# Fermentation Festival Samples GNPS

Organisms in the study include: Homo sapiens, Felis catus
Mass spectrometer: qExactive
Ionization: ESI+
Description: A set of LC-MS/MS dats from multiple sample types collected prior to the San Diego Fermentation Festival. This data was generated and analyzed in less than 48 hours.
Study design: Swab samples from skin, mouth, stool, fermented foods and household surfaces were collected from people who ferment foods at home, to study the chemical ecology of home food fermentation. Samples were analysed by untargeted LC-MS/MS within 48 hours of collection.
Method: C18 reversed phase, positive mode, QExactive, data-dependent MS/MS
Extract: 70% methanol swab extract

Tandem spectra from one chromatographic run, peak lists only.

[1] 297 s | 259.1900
[189.112, 66];
[171.101, 21];
[153.091, 12];
[143.106, 12];
[135.080, 11];
[125.096, 100];
[111.081, 3];
[109.101, 2];
[107.086, 18]

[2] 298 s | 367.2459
[367.246, 100];
[349.237, 8];
[331.227, 4];
[275.200, 24];
[177.128, 7];
[161.132, 8];
[159.117, 9];
[149.132, 8];
[149.096, 16];
[147.117, 10];
[145.101, 9];
[133.101, 14];
[125.096, 9];
[121.102, 10];
[119.085, 15];
[109.101, 13];
[107.086, 20];
[105.070, 11]

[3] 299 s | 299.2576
[263.236, 26];
[245.226, 60];
[175.148, 38];
[163.148, 29];
[161.132, 48];
[155.143, 64];
[149.132, 27];
[147.116, 40];
[141.127, 58];
[137.133, 42];
[135.117, 38];
[133.101, 69];
[123.117, 82];
[121.101, 39];
[119.085, 36];
[111.117, 49];
[109.101, 100];
[107.086, 32]

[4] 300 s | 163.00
[145.065, 2];
[139.982, 100];
[116.966, 26];
[105.034, 10]

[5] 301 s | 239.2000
[221.190, 47];
[211.205, 16];
[203.179, 100];
[193.195, 19];
[179.179, 19];
[161.132, 18];
[147.117, 42];
[137.132, 28];
[137.096, 23];
[135.117, 16];
[133.101, 38];
[123.117, 56];
[121.101, 39];
[119.086, 28];
[111.117, 24];
[109.101, 87];
[107.086, 23];
[105.070, 18]

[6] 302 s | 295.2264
[295.226, 54];
[277.216, 100];
[249.221, 12];
[221.154, 10];
[161.132, 11];
[151.112, 30];
[149.133, 11];
[147.117, 11];
[137.096, 22];
[135.117, 15];
[133.101, 14];
[125.096, 11];
[123.081, 12];
[121.101, 20];
[119.086, 15];
[109.101, 25];
[107.086, 19];
[105.070, 10]

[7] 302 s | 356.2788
[356.279, 22];
[338.270, 15];
[320.260, 13];
[296.258, 100];
[279.231, 10];
[278.248, 22];
[261.221, 20];
[251.237, 6];
[233.225, 6];
[183.137, 7];
[170.154, 13];
[142.159, 13];
[140.107, 7];
[135.117, 8];
[128.143, 58];
[123.081, 7];
[121.101, 7];
[109.102, 8]

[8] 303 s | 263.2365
[263.236, 93];
[245.226, 100];
[189.164, 17];
[175.148, 20];
[165.164, 14];
[163.148, 19];
[161.132, 29];
[149.132, 25];
[147.117, 34];
[137.132, 14];
[135.117, 28];
[133.101, 38];
[123.117, 27];
[121.101, 33];
[119.086, 26];
[109.101, 54];
[107.086, 23];
[105.070, 18]

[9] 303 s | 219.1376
[217.074, 5];
[213.080, 8];
[205.127, 6];
[199.064, 6];
[196.122, 47];
[187.116, 100];
[182.124, 9];
[178.111, 92];
[173.119, 6];
[169.106, 40];
[160.100, 8];
[159.104, 8];
[142.075, 5];
[133.070, 5];
[131.054, 5];
[124.046, 12];
[122.049, 6];
[115.041, 9]

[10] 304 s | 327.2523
[327.250, 41];
[291.231, 93];
[291.195, 24];
[263.237, 39];
[245.226, 40];
[193.122, 100];
[165.091, 24];
[149.132, 32];
[147.117, 30];
[135.117, 32];
[133.101, 35];
[125.096, 25];
[123.117, 32];
[121.101, 37];
[119.086, 23];
[111.117, 23];
[109.101, 70];
[107.086, 42]

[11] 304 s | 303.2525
[285.243, 85];
[229.216, 22];
[211.206, 19];
[163.076, 6];
[161.132, 7];
[159.117, 7];
[151.148, 6];
[149.059, 9];
[147.117, 7];
[137.132, 8];
[135.117, 7];
[135.080, 8];
[123.116, 38];
[123.044, 6];
[121.101, 7];
[111.117, 27];
[109.101, 100];
[107.086, 7]

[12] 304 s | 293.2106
[293.211, 100];
[275.200, 13];
[247.205, 5];
[223.133, 19];
[205.122, 4];
[177.127, 5];
[163.111, 21];
[159.117, 4];
[151.112, 11];
[149.096, 12];
[145.101, 6];
[133.101, 5];
[131.085, 4];
[123.080, 4];
[121.101, 6];
[119.086, 5];
[109.101, 4];
[107.086, 5]

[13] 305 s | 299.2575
[263.237, 25];
[253.252, 31];
[245.226, 60];
[175.148, 24];
[161.132, 37];
[155.143, 83];
[149.133, 24];
[147.116, 44];
[141.127, 96];
[137.132, 37];
[135.117, 24];
[133.101, 47];
[123.117, 89];
[121.101, 37];
[119.086, 36];
[111.117, 44];
[109.101, 100];
[107.086, 47]

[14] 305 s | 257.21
[257.211, 31];
[221.190, 31];
[211.205, 37];
[203.179, 100];
[193.195, 29];
[161.132, 27];
[151.112, 19];
[147.117, 51];
[139.112, 20];
[137.132, 40];
[133.101, 67];
[127.112, 27];
[123.117, 79];
[121.101, 39];
[119.086, 32];
[111.117, 42];
[109.101, 93];
[107.086, 74]

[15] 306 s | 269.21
[269.210, 15];
[251.200, 46];
[233.190, 17];
[215.179, 22];
[167.143, 17];
[159.117, 17];
[153.127, 16];
[149.132, 23];
[141.091, 100];
[137.096, 23];
[135.117, 41];
[133.101, 28];
[127.112, 25];
[123.117, 27];
[121.101, 33];
[119.086, 21];
[109.101, 65];
[107.086, 25]

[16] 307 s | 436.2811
[436.278, 8];
[418.271, 14];
[362.245, 10];
[282.279, 61];
[264.268, 100];
[173.021, 3];
[155.010, 4];
[142.026, 3];
[123.117, 4];
[121.101, 2];
[110.097, 3];
[109.101, 7];
[107.086, 2]

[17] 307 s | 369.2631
[308.295, 6];
[277.216, 22];
[179.143, 100];
[163.111, 6];
[161.132, 19];
[159.117, 6];
[151.111, 12];
[149.132, 14];
[147.116, 10];
[145.101, 5];
[135.117, 35];
[133.101, 11];
[121.101, 29];
[119.086, 10];
[113.096, 8];
[109.101, 8];
[107.086, 20];
[105.070, 10]

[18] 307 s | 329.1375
[163.075, 100];
[149.059, 74];
[119.049, 32];
[105.034, 13]

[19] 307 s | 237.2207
[237.221, 85];
[219.210, 100];
[219.175, 6];
[177.163, 15];
[163.148, 35];
[153.127, 6];
[149.132, 55];
[139.111, 10];
[137.132, 26];
[135.117, 73];
[125.096, 10];
[123.117, 34];
[121.101, 69];
[111.117, 17];
[111.081, 12];
[109.101, 53];
[109.065, 13];
[107.086, 40]

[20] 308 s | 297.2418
[279.231, 65];
[261.221, 66];
[243.210, 30];
[237.240, 33];
[233.226, 39];
[183.138, 32];
[155.143, 24];
[149.132, 41];
[149.096, 19];
[141.127, 38];
[137.132, 29];
[135.117, 68];
[133.101, 18];
[131.085, 18];
[123.117, 48];
[121.101, 100];
[109.101, 65];
[107.086, 48]

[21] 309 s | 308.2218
[308.223, 3];
[290.211, 42];
[272.201, 2];
[262.216, 8];
[210.148, 2];
[192.138, 100];
[189.112, 2];
[171.101, 2];
[164.107, 27];
[153.091, 4];
[138.127, 4];
[135.080, 4];
[125.096, 9];
[109.101, 3];
[107.086, 6]

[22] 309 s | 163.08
[145.064, 3];
[139.982, 94];
[119.049, 100];
[116.966, 14];
[109.065, 4];
[107.086, 3];
[105.034, 14]

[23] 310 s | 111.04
[111.092, 21];
[111.081, 100];
[111.044, 41];
[110.286, 4]

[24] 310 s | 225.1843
[225.185, 2];
[197.190, 100];
[189.163, 3];
[165.164, 5];
[155.143, 6];
[149.012, 4];
[147.117, 3];
[137.133, 4];
[137.096, 3];
[133.101, 4];
[131.001, 3];
[123.117, 11];
[119.086, 4];
[119.049, 3];
[109.101, 23];
[107.086, 3];
[105.070, 3];
[105.034, 3]

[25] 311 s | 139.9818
[139.982, 65];
[116.966, 100];
[111.968, 4]

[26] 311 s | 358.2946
[340.284, 42];
[322.274, 20];
[298.273, 18];
[280.263, 77];
[263.236, 18];
[262.252, 100];
[245.226, 15];
[161.132, 5];
[147.117, 8];
[135.117, 8];
[133.101, 14];
[123.117, 5];
[121.101, 9];
[119.085, 15];
[109.101, 11];
[107.086, 9];
[105.070, 7];
[102.055, 15]

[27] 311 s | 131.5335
[122.019, 65];
[121.966, 4];
[121.108, 3];
[116.972, 15];
[115.964, 73];
[114.967, 14];
[113.964, 100]

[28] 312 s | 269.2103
[251.200, 36];
[233.190, 26];
[223.205, 31];
[215.179, 22];
[205.195, 22];
[191.179, 12];
[155.106, 57];
[149.132, 18];
[141.127, 46];
[135.117, 39];
[135.080, 22];
[133.101, 12];
[131.085, 13];
[125.096, 100];
[123.117, 28];
[121.101, 51];
[109.101, 36];
[107.086, 36]

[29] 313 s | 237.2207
[237.221, 100];
[219.210, 100];
[191.179, 7];
[177.163, 10];
[163.148, 37];
[151.148, 7];
[149.132, 53];
[139.112, 7];
[137.132, 23];
[135.117, 90];
[125.096, 13];
[125.060, 7];
[123.117, 34];
[121.101, 75];
[111.117, 14];
[111.081, 14];
[109.101, 51];
[107.086, 43]

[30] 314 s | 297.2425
[279.231, 93];
[261.221, 53];
[243.210, 39];
[169.159, 34];
[153.127, 35];
[149.132, 43];
[147.116, 23];
[135.117, 92];
[135.081, 36];
[133.101, 21];
[131.086, 21];
[125.096, 22];
[123.117, 38];
[121.101, 66];
[113.096, 21];
[111.081, 23];
[109.101, 100];
[107.086, 59]

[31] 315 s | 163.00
[139.982, 18];
[116.966, 2];
[105.034, 100]

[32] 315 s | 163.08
[139.982, 29];
[116.966, 4];
[105.034, 100]

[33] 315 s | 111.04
[111.092, 29];
[111.081, 100];
[111.044, 33]

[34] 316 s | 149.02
[149.023, 46];
[121.028, 7];
[105.034, 100]

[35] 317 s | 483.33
[465.323, 6];
[447.309, 37];
[429.299, 78];
[419.315, 36];
[411.288, 14];
[401.304, 45];
[393.278, 6];
[383.294, 9];
[321.242, 8];
[311.258, 100];
[189.111, 6];
[155.010, 13];
[135.117, 6];
[125.096, 10];
[121.101, 9];
[109.101, 7];
[109.065, 43];
[107.086, 7]

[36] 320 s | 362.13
[359.079, 2];
[341.069, 4];
[215.022, 4];
[197.012, 15];
[179.001, 4];
[165.081, 18];
[164.079, 29];
[163.075, 56];
[107.040, 3];
[106.037, 11];
[105.034, 100]

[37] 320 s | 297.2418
[279.231, 41];
[261.221, 27];
[251.236, 36];
[243.210, 14];
[189.112, 33];
[183.138, 80];
[171.101, 20];
[169.158, 19];
[153.127, 15];
[149.132, 15];
[141.127, 38];
[139.112, 24];
[135.117, 38];
[125.096, 100];
[123.117, 31];
[121.101, 48];
[109.101, 43];
[107.086, 43]

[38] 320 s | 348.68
[335.188, 15];
[313.095, 3];
[295.085, 17];
[229.075, 2];
[217.075, 2];
[215.023, 3];
[209.064, 5];
[199.064, 3];
[197.012, 15];
[179.001, 2];
[164.078, 9];
[163.075, 61];
[109.102, 3];
[106.037, 8];
[105.034, 100]

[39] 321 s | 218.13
[213.079, 5];
[204.119, 13];
[203.059, 5];
[195.114, 97];
[190.122, 8];
[186.109, 100];
[181.116, 37];
[177.103, 51];
[173.119, 32];
[172.111, 30];
[168.098, 22];
[164.114, 20];
[163.105, 9];
[155.083, 18];
[146.077, 40];
[137.072, 12];
[137.054, 6];
[123.057, 6]

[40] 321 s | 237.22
[237.221, 91];
[219.211, 100];
[219.137, 14];
[182.106, 11];
[177.164, 13];
[173.101, 18];
[164.096, 12];
[163.148, 35];
[149.132, 54];
[137.133, 23];
[135.117, 76];
[125.096, 12];
[123.117, 35];
[121.101, 73];
[111.117, 14];
[111.081, 14];
[109.101, 57];
[107.086, 38]

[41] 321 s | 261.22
[261.221, 100];
[243.210, 81];
[238.140, 13];
[187.148, 13];
[173.133, 20];
[163.148, 24];
[161.132, 15];
[159.117, 18];
[149.132, 19];
[149.023, 25];
[147.117, 18];
[145.101, 22];
[135.117, 32];
[133.101, 15];
[131.085, 21];
[121.101, 30];
[119.086, 15];
[107.086, 23]

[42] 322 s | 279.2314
[279.231, 31];
[209.154, 12];
[187.148, 15];
[177.127, 15];
[173.132, 38];
[163.148, 12];
[159.117, 17];
[151.148, 16];
[149.132, 23];
[145.101, 12];
[137.132, 44];
[135.117, 32];
[133.101, 14];
[131.085, 20];
[123.117, 58];
[121.101, 26];
[109.101, 100];
[107.086, 26]

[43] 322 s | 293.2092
[293.209, 100];
[275.200, 11];
[247.205, 8];
[177.127, 5];
[163.111, 5];
[151.112, 13];
[149.096, 7];
[147.116, 5];
[145.101, 5];
[137.096, 5];
[133.101, 5];
[131.085, 4];
[123.081, 6];
[121.101, 5];
[119.085, 5];
[109.101, 4];
[107.086, 7];
[105.070, 8]

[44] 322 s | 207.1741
[207.174, 10];
[189.163, 7];
[133.101, 8];
[119.085, 2];
[107.086, 100];
[105.070, 12]

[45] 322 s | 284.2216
[235.169, 6];
[207.174, 100];
[189.164, 17];
[133.101, 7];
[119.086, 2];
[107.086, 46];
[105.070, 8]

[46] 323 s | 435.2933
[407.159, 7];
[317.195, 5];
[261.133, 8];
[217.107, 15];
[199.096, 2];
[173.081, 20];
[163.133, 44];
[157.086, 15];
[155.070, 100];
[145.122, 28];
[129.054, 3];
[127.075, 2];
[113.060, 2];
[111.044, 16];
[107.070, 17];
[101.096, 10]

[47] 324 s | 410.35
[405.161, 13];
[393.320, 2];
[387.190, 2];
[387.147, 3];
[357.240, 3];
[328.167, 2];
[239.149, 24];
[195.122, 9];
[177.111, 12];
[151.097, 6];
[140.068, 3];
[133.086, 100];
[117.091, 2];
[107.086, 2]

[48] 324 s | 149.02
[149.023, 79];
[131.049, 3];
[121.101, 3];
[121.028, 13];
[107.086, 3];
[105.034, 100]

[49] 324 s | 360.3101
[342.300, 28];
[324.289, 19];
[306.279, 6];
[300.289, 18];
[282.279, 100];
[270.279, 3];
[265.252, 25];
[264.268, 66];
[252.268, 7];
[163.075, 64];
[135.117, 4];
[121.101, 5];
[109.101, 3];
[107.086, 3];
[105.034, 24];
[102.055, 10]

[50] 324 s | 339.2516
[339.250, 100];
[321.242, 23];
[303.231, 10];
[265.254, 10];
[167.143, 8];
[163.148, 10];
[149.132, 20];
[149.096, 11];
[139.112, 22];
[135.117, 38];
[133.101, 12];
[131.086, 8];
[125.096, 10];
[123.117, 13];
[121.101, 68];
[111.117, 10];
[109.101, 34];
[107.086, 33]

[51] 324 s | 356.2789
[321.242, 80];
[303.233, 24];
[167.106, 33];
[163.148, 21];
[161.132, 18];
[153.127, 18];
[149.133, 28];
[149.096, 30];
[147.117, 18];
[139.112, 57];
[135.117, 34];
[133.101, 23];
[131.085, 32];
[121.101, 100];
[119.086, 19];
[109.101, 35];
[107.086, 41];
[105.070, 21]

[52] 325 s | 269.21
[251.200, 11];
[233.190, 25];
[223.205, 13];
[215.179, 25];
[205.195, 55];
[163.148, 9];
[159.117, 8];
[149.132, 26];
[147.116, 9];
[137.132, 8];
[135.117, 69];
[133.101, 14];
[131.085, 12];
[123.117, 27];
[121.101, 100];
[119.086, 9];
[109.101, 31];
[107.086, 34]

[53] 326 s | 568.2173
[193.086, 13];
[149.060, 100];
[105.034, 13]

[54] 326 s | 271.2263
[235.205, 13];
[225.220, 14];
[217.194, 33];
[207.210, 13];
[161.132, 20];
[151.148, 15];
[147.117, 24];
[137.132, 17];
[135.117, 19];
[133.101, 25];
[127.112, 29];
[123.117, 31];
[121.101, 18];
[119.085, 17];
[113.096, 100];
[111.117, 24];
[109.101, 52];
[107.086, 29]

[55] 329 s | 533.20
[521.149, 5];
[504.140, 7];
[503.137, 74];
[399.111, 19];
[382.105, 3];
[381.100, 35];
[341.069, 4];
[301.108, 7];
[295.084, 4];
[240.090, 5];
[215.022, 4];
[209.064, 5];
[197.012, 12];
[179.001, 2];
[164.079, 2];
[163.075, 68];
[106.037, 2];
[105.034, 100]

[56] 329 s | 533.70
[521.148, 4];
[504.140, 22];
[503.137, 62];
[400.114, 4];
[399.111, 17];
[382.103, 8];
[381.100, 35];
[341.069, 4];
[301.109, 5];
[295.085, 4];
[240.090, 4];
[215.022, 4];
[197.012, 13];
[179.001, 3];
[164.078, 7];
[163.075, 68];
[106.037, 7];
[105.034, 100]

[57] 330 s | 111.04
[111.117, 7];
[111.092, 25];
[111.081, 100];
[111.044, 38]

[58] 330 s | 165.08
[165.081, 100];
[147.116, 2];
[141.978, 6];
[107.040, 98];
[106.037, 77];
[105.034, 72]

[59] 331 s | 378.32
[361.294, 11];
[355.216, 7];
[337.205, 59];
[319.194, 45];
[319.157, 2];
[316.003, 6];
[229.986, 2];
[195.123, 99];
[177.112, 16];
[167.180, 2];
[163.075, 12];
[151.097, 14];
[133.086, 100];
[125.132, 6];
[111.117, 100];
[109.102, 8];
[107.070, 7];
[105.034, 25]

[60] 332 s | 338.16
[333.173, 33];
[295.226, 2];
[295.118, 2];
[295.085, 10];
[295.027, 7];
[281.105, 10];
[277.216, 2];
[255.090, 7];
[243.090, 4];
[215.023, 6];
[197.012, 22];
[195.012, 2];
[179.001, 4];
[163.075, 48];
[105.034, 100]

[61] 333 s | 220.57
[215.022, 14];
[197.012, 42];
[179.001, 9];
[163.075, 18];
[106.037, 3];
[105.034, 100]

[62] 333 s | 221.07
[215.022, 4];
[197.012, 12];
[179.001, 3];
[175.028, 4];
[163.075, 31];
[106.037, 2];
[105.034, 100]

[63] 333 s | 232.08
[215.022, 21];
[198.016, 2];
[197.012, 59];
[179.001, 12];
[163.075, 8];
[106.037, 2];
[105.034, 100]

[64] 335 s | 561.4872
[561.487, 100];
[543.476, 46];
[525.465, 20];
[463.378, 19];
[419.388, 33];
[405.372, 32];
[321.278, 29];
[307.263, 35];
[293.247, 25];
[173.133, 16];
[165.164, 16];
[151.148, 16];
[149.133, 16];
[137.133, 18];
[135.117, 16];
[123.117, 31];
[121.101, 19];
[109.101, 47]

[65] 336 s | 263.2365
[263.236, 100];
[245.226, 98];
[189.163, 15];
[179.179, 14];
[175.148, 22];
[165.164, 14];
[163.148, 19];
[161.132, 28];
[149.132, 25];
[147.117, 27];
[135.117, 23];
[133.101, 35];
[123.117, 33];
[121.101, 29];
[119.086, 25];
[109.101, 61];
[107.086, 19];
[105.070, 16]

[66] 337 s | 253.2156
[235.205, 25];
[217.195, 45];
[211.148, 15];
[207.210, 28];
[161.132, 19];
[155.085, 11];
[151.148, 15];
[151.112, 15];
[147.117, 19];
[137.132, 24];
[137.096, 15];
[135.117, 25];
[133.101, 28];
[123.117, 50];
[121.101, 27];
[119.086, 13];
[111.117, 20];
[109.101, 100]

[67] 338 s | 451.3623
[447.346, 4];
[335.220, 3];
[195.122, 2];
[177.112, 15];
[151.096, 3];
[133.086, 100];
[117.092, 4];
[111.117, 9]

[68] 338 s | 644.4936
[177.112, 20];
[133.086, 100];
[131.070, 4];
[117.091, 13];
[113.133, 3];
[111.117, 8]

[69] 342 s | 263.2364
[263.237, 100];
[245.226, 99];
[189.163, 13];
[175.148, 24];
[165.164, 17];
[163.148, 20];
[161.132, 27];
[149.132, 26];
[147.117, 34];
[137.133, 18];
[135.117, 23];
[133.101, 40];
[123.117, 30];
[121.101, 33];
[119.086, 22];
[109.101, 56];
[107.086, 18];
[105.070, 15]

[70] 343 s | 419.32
[226.079, 6];
[216.022, 16];
[215.018, 22];
[188.027, 39];
[187.023, 83];
[177.112, 20];
[170.016, 25];
[169.013, 45];
[160.032, 14];
[159.029, 43];
[142.022, 13];
[141.018, 35];
[133.086, 100];
[131.070, 5];
[124.081, 8];
[123.008, 8];
[111.117, 5];
[102.068, 16]

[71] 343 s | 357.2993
[339.289, 64];
[265.252, 59];
[247.242, 67];
[177.164, 14];
[177.091, 90];
[165.163, 12];
[163.148, 21];
[163.075, 80];
[151.148, 13];
[149.132, 49];
[135.117, 100];
[123.117, 26];
[121.101, 100];
[119.049, 72];
[111.117, 23];
[109.101, 55];
[107.086, 37];
[105.034, 52]

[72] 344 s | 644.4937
[177.112, 20];
[169.196, 3];
[133.086, 100];
[131.070, 5];
[127.148, 2];
[117.091, 12];
[113.133, 3];
[111.117, 7]

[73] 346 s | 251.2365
[251.237, 46];
[233.226, 4];
[195.174, 2];
[183.174, 4];
[169.158, 100];
[151.148, 11];
[149.132, 3];
[141.127, 13];
[135.117, 11];
[123.117, 7];
[121.101, 19];
[111.117, 2];
[109.101, 39];
[107.086, 6]

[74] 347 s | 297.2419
[279.231, 4];
[251.237, 16];
[183.138, 100];
[169.158, 20];
[169.122, 6];
[153.127, 3];
[151.148, 2];
[141.127, 6];
[135.117, 5];
[123.117, 4];
[121.101, 5];
[109.101, 8];
[107.086, 2]
